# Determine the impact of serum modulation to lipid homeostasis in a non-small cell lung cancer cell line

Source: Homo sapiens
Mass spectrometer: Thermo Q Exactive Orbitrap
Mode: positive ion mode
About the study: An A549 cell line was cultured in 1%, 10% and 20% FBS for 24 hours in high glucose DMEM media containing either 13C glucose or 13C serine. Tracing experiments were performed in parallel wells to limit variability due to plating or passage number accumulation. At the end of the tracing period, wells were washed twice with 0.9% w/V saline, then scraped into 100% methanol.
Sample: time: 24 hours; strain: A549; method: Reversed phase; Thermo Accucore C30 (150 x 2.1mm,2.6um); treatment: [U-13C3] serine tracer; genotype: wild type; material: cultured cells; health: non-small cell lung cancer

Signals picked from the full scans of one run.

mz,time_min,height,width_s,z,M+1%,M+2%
832.623,19.93,1.1e5,4,-,-,-
367.320,19.93,8.5e4,6,-,-,-
369.428,19.93,8.4e4,5,-,-,-
1238.049,19.94,5.0e5,6,1,76,32
698.592,19.94,3.1e5,10,-,-,-
706.574,19.94,3.1e5,5,1,40,36
751.606,19.94,2.7e5,7,1,57,-
725.590,19.94,2.7e5,6,1,39,-
782.650,19.94,2.5e5,6,1,51,-
1233.091,19.94,2.4e5,5,1,91,59
621.545,19.94,2.2e5,5,-,-,-
675.470,19.94,1.4e5,6,-,-,-
334.186,19.94,8.2e4,9,-,-,-
802.666,19.95,4.4e5,5,-,-,-
659.501,19.95,3.7e5,6,1,42,-
285.242,19.95,2.8e5,8,-,-,-
792.780,19.95,8.5e4,15,-,-,-
629.550,19.96,3.6e5,5,1,38,-
685.499,19.96,1.2e5,6,-,-,-
646.576,19.96,5.9e5,5,1,43,-
667.527,19.96,2.9e5,6,1,48,-
823.641,19.96,2.4e5,9,-,-,-
651.532,19.96,2.1e5,6,-,-,-
591.571,19.96,1.1e5,4,-,-,-
571.548,19.96,9.9e4,12,-,-,-
829.679,19.97,6.4e5,9,1,51,-
733.594,19.97,5.9e5,8,1,60,-
849.657,19.97,2.9e5,18,-,-,-
754.573,19.97,1.9e5,10,-,-,-
224.063,19.97,7.8e4,32,-,-,-
324.237,19.97,7.7e4,8,-,-,-
311.258,19.98,4.0e5,9,1,22,-
1244.143,19.98,2.4e5,5,1,81,-
1218.129,19.98,1.2e5,5,1,92,-
855.666,19.98,7.7e4,11,-,-,-
608.625,19.99,2.1e5,5,-,-,-
714.603,19.99,1.5e5,6,1,56,-
591.620,19.99,1.4e5,6,-,-,-
966.262,19.99,1.0e5,5,1,84,102
652.535,19.99,9.7e4,4,-,-,-
271.312,19.99,8.9e4,2,-,-,-
626.635,20.00,5.0e5,6,-,-,-
801.684,20.00,3.2e5,8,-,-,-
672.699,20.00,2.2e5,6,1,51,-
648.616,20.00,1.9e5,4,-,-,-
1036.261,20.00,7.9e4,7,-,-,-
391.284,20.00,7.7e4,7,-,-,-
848.653,20.01,5.4e5,19,-,-,-
846.292,20.01,3.4e5,6,1,64,51
803.691,20.01,2.8e5,8,1,44,-
916.677,20.01,1.5e5,8,-,-,-
512.379,20.01,9.0e4,5,-,-,-
515.412,20.01,8.8e4,4,-,-,-
1219.364,20.01,8.6e4,2,-,-,-
792.672,20.02,1.3e5,4,1,77,-
620.597,20.03,2.0e5,6,-,-,-
794.677,20.03,1.9e5,5,-,-,-
920.646,20.03,1.2e5,14,-,-,-
837.171,20.03,1.1e5,5,-,-,-
802.688,20.04,1.6e5,9,-,-,-
535.510,20.04,1.4e5,13,-,-,-
919.697,20.04,1.1e5,24,-,-,-
763.414,20.04,1.0e5,9,-,-,-
787.640,20.04,1.0e5,7,-,-,-
541.291,20.04,9.9e4,9,-,-,-
760.462,20.04,8.6e4,10,-,-,-
801.658,20.05,5.5e5,19,-,-,-
553.519,20.05,3.8e5,12,1,42,-
832.663,20.05,3.1e5,6,1,69,94
575.500,20.05,2.8e5,13,1,41,-
570.544,20.05,2.6e5,14,-,-,-
893.626,20.05,2.2e5,10,1,60,-
780.210,20.05,1.1e5,17,-,-,-
579.535,20.05,1.0e5,7,-,-,-
812.596,20.05,9.4e4,5,-,-,-
240.232,20.05,8.4e4,29,-,-,-
542.391,20.05,8.2e4,36,-,-,-
844.722,20.06,5.0e5,10,1,54,17
664.590,20.06,4.9e5,7,1,48,-
579.581,20.06,3.5e5,8,1,48,-
821.734,20.06,1.2e5,9,-,-,-
645.272,20.06,1.0e5,8,-,-,-
670.242,20.06,9.8e4,110,-,-,-
788.575,20.06,8.1e4,15,-,-,-
824.652,20.07,5.3e5,26,1,57,-
709.650,20.07,2.1e5,5,1,52,-
702.548,20.07,2.0e5,5,-,-,-
903.654,20.07,1.3e5,13,1,86,67
394.336,20.07,1.0e5,3,-,-,-
332.320,20.07,9.8e4,4,-,-,-
669.542,20.07,9.8e4,8,-,-,-
549.416,20.07,8.0e4,16,-,-,-
895.632,20.08,1.3e5,14,-,-,-
758.607,20.08,1.1e5,15,-,-,-
808.669,20.08,9.7e4,4,-,-,-
783.568,20.08,8.2e4,3,-,-,-
419.315,20.08,8.1e4,10,-,-,-
620.561,20.08,7.9e4,3,-,-,-
530.312,20.09,9.0e4,3,-,-,-
557.409,20.09,9.0e4,183,-,-,-
759.573,20.09,8.1e4,15,-,-,-
1336.411,20.10,1.7e5,6,1,127,-
853.644,20.10,1.4e5,12,-,-,-
703.551,20.10,9.9e4,9,-,-,-
594.581,20.10,9.2e4,6,-,-,-
419.352,20.10,9.0e4,5,-,-,-
680.612,20.10,8.2e4,3,-,-,-
826.676,20.11,5.5e5,6,1,50,34
850.668,20.11,5.2e5,14,1,58,-
800.618,20.11,3.8e5,11,1,57,-
553.459,20.11,1.1e5,6,-,-,-
796.583,20.11,1.1e5,9,-,-,-
600.556,20.12,3.7e5,6,1,43,-
576.535,20.12,2.9e5,8,1,32,-
475.415,20.12,2.1e5,8,-,-,-
918.693,20.12,1.8e5,23,-,-,-
565.520,20.12,1.2e5,5,-,-,-
784.667,20.13,6.2e5,6,1,64,91
851.639,20.13,2.2e5,12,-,-,-
1353.350,20.13,1.6e5,13,-,-,-
776.607,20.14,3.3e5,9,1,38,-
628.602,20.14,2.4e5,6,1,49,-
1354.350,20.14,2.3e5,8,1,59,-
512.379,20.14,9.0e4,33,-,-,-
668.595,20.15,2.6e5,6,1,52,36
852.640,20.15,2.2e5,10,-,-,-
806.648,20.15,2.1e5,6,1,54,84
850.634,20.15,2.1e5,7,-,-,-
541.291,20.15,9.6e4,5,-,-,-
852.674,20.15,9.2e4,8,-,-,-
1022.304,20.15,7.9e4,2,-,-,-
839.700,20.16,5.2e5,10,1,52,43
892.679,20.16,3.8e5,13,1,62,-
1008.308,20.16,1.9e5,6,1,80,67
1352.350,20.16,1.4e5,8,-,-,-
677.548,20.16,1.3e5,6,1,68,-
808.624,20.16,1.1e5,8,-,-,-
965.253,20.16,7.8e4,3,-,-,-
810.655,20.17,6.3e5,10,-,-,-
864.645,20.17,3.7e5,14,1,61,-
672.593,20.17,3.3e5,5,1,46,-
655.566,20.17,1.3e5,5,-,-,-
890.661,20.17,9.1e4,20,-,-,-
867.610,20.17,8.2e4,13,-,-,-
446.119,20.17,7.9e4,10,-,-,-
403.232,20.17,7.7e4,32,-,-,-
782.606,20.18,5.3e5,7,1,51,24
812.616,20.18,2.5e5,13,-,-,-
506.512,20.18,1.6e5,20,-,-,-
516.292,20.18,9.8e4,32,-,-,-
819.686,20.18,9.1e4,8,-,-,-
811.658,20.19,5.4e5,9,1,33,-
484.472,20.19,1.5e5,10,-,-,-
494.529,20.19,1.1e5,5,-,-,-
804.586,20.19,9.5e4,3,-,-,-
682.487,20.19,9.3e4,35,-,-,-
762.636,20.20,1.3e5,19,-,-,-
780.780,20.20,1.1e5,12,1,55,-
718.385,20.20,8.6e4,6,-,-,-
505.509,20.21,4.7e5,27,-,-,-
348.201,20.21,3.9e5,224,-,-,-
839.633,20.21,3.1e5,15,-,-,-
467.446,20.21,1.1e5,12,-,-,-
343.100,20.21,7.7e4,6,-,-,-
841.745,20.22,1.2e5,5,2,153,-
620.598,20.24,1.9e5,6,1,47,-
787.608,20.25,1.5e5,11,-,-,-
685.435,20.25,9.2e4,37,-,-,-
726.624,20.26,1.6e5,13,1,41,-
878.818,20.26,1.5e5,6,1,74,-
602.588,20.26,1.1e5,5,-,-,-
413.121,20.26,8.6e4,30,-,-,-
824.617,20.27,2.1e5,7,1,79,77
665.591,20.27,1.2e5,6,-,-,-
563.534,20.27,1.2e5,70,-,-,-
812.697,20.27,1.1e5,5,-,-,-
657.543,20.27,1.0e5,6,-,-,-
904.832,20.27,7.9e4,9,1,83,-
770.653,20.27,1.4e5,6,1,60,-
652.588,20.28,2.5e5,8,1,39,-
640.552,20.28,1.2e5,5,-,-,-
669.543,20.28,1.1e5,6,-,-,-
810.683,20.28,1.0e5,5,-,-,-
694.518,20.28,7.8e4,5,-,-,-
652.533,20.29,5.3e5,6,1,39,-
600.557,20.29,4.7e5,5,1,39,-
605.512,20.29,2.2e5,6,1,38,-
614.576,20.29,1.6e5,5,-,-,-
1250.127,20.29,1.6e5,5,1,91,46
635.552,20.29,1.3e5,6,-,-,-
591.534,20.29,1.2e5,8,-,-,-
565.521,20.29,1.1e5,5,-,-,-
796.667,20.29,9.1e4,5,-,-,-
690.603,20.29,8.4e4,8,-,-,-
630.597,20.30,3.1e5,5,-,-,-
894.695,20.31,2.6e5,28,1,59,-
670.577,20.31,1.4e5,6,1,46,-
742.619,20.31,8.7e4,12,-,-,-
990.745,20.32,1.8e5,5,1,61,-
489.478,20.32,1.3e5,25,-,-,-
